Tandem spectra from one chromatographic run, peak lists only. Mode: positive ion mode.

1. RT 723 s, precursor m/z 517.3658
LARGE (>30%): 499.261	481.228	239.022	237.031
MEDIUM (5-30%): 500.296	498.327	482.350	471.254	463.209	455.264	355.233	279.199	258.119	257.081	221.115	219.029	179.057
SMALL (<5%): 416.301	372.315	356.179	237.989	197.098

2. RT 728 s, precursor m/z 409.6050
LARGE (>30%): 269.173	211.169
MEDIUM (5-30%): 392.288	391.272	285.125	270.160	267.127	265.156	251.177	245.137	241.101	225.127	212.160	199.127
SMALL (<5%): 321.176	284.176	281.179	253.134	213.124	209.164	171.089	123.149

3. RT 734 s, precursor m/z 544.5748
LARGE (>30%): 527.183	526.212
MEDIUM (5-30%): 528.223	516.276	510.214	509.213	508.201	498.269	481.184	438.176	436.170	421.205	420.218	418.207	393.197	392.236	376.248	375.277	323.171	295.276	291.194	175.119

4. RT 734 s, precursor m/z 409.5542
LARGE (>30%): 269.174	211.120
MEDIUM (5-30%): 392.238	391.232	321.189	285.117	270.177	267.126	251.168	245.101	241.199	225.156	212.084	199.141
SMALL (<5%): 393.164	293.068	284.129	282.164	281.223	279.129	253.276	215.091

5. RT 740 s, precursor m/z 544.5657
LARGE (>30%): 527.206	526.206
MEDIUM (5-30%): 528.234	525.429	510.263	509.202	508.254	499.314	498.286	483.219	477.240	476.218	474.145	438.183	436.134	420.204	393.249	392.180	375.180	323.205	295.221	281.193

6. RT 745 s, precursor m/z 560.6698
LARGE (>30%): 542.270	493.180	492.213	323.228
MEDIUM (5-30%): 543.286	529.255	528.233	524.228	514.316	511.235	510.265	494.222	478.179	467.260	344.124	324.209	305.223	295.243	281.208	255.175	189.083	179.057

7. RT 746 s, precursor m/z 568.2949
LARGE (>30%): 404.234	387.143	228.127
MEDIUM (5-30%): 551.135	550.333	549.278	540.321	540.147	539.288	538.182	524.208	463.272	435.242	411.200	405.062	387.966	379.209	337.228	319.345	319.182	291.005	213.106

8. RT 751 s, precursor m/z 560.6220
LARGE (>30%): 542.251	493.214	492.215	323.269
MEDIUM (5-30%): 544.212	543.286	541.299	528.240	516.239	511.188	510.233	498.254	478.197	393.177	352.025	344.163	324.221	305.239	295.233	281.210	255.125	179.138

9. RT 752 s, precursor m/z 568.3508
LARGE (>30%): 559.173	553.166	552.268	551.285	550.489	550.229	549.385	548.154	533.163	525.245	523.201	522.490	510.275	505.244	404.226	402.261	335.178	323.196	319.143	291.077	289.054	233.099

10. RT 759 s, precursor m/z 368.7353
LARGE (>30%): 324.374
MEDIUM (5-30%): 351.239	350.282	349.777	349.223	348.210	344.982	344.683	344.399	340.181	328.085	327.135	326.134	325.202	324.104	317.365	257.022	228.078	224.834	189.093	133.116	117.116

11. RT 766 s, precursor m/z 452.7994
LARGE (>30%): 312.379
MEDIUM (5-30%): 435.300	310.372
SMALL (<5%): 436.325	434.281	433.396	413.305	407.203	393.301	311.351	240.204	172.211

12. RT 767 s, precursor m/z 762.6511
LARGE (>30%): 760.918	760.440	745.322	744.314	743.378	742.300
MEDIUM (5-30%): 757.514	727.361	726.301	724.275	717.401	716.293	695.210	694.237	680.270	675.416	661.182	656.211	550.174	528.241	507.255	323.231

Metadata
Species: Fungi
Mass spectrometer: amaZon X
Preparation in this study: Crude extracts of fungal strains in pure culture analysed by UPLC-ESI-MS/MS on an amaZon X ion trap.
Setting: root endosphere isolate
Method: UPLC-ESI-MS/MS, amaZon X
Material: crude extract of pure fungal culture
Data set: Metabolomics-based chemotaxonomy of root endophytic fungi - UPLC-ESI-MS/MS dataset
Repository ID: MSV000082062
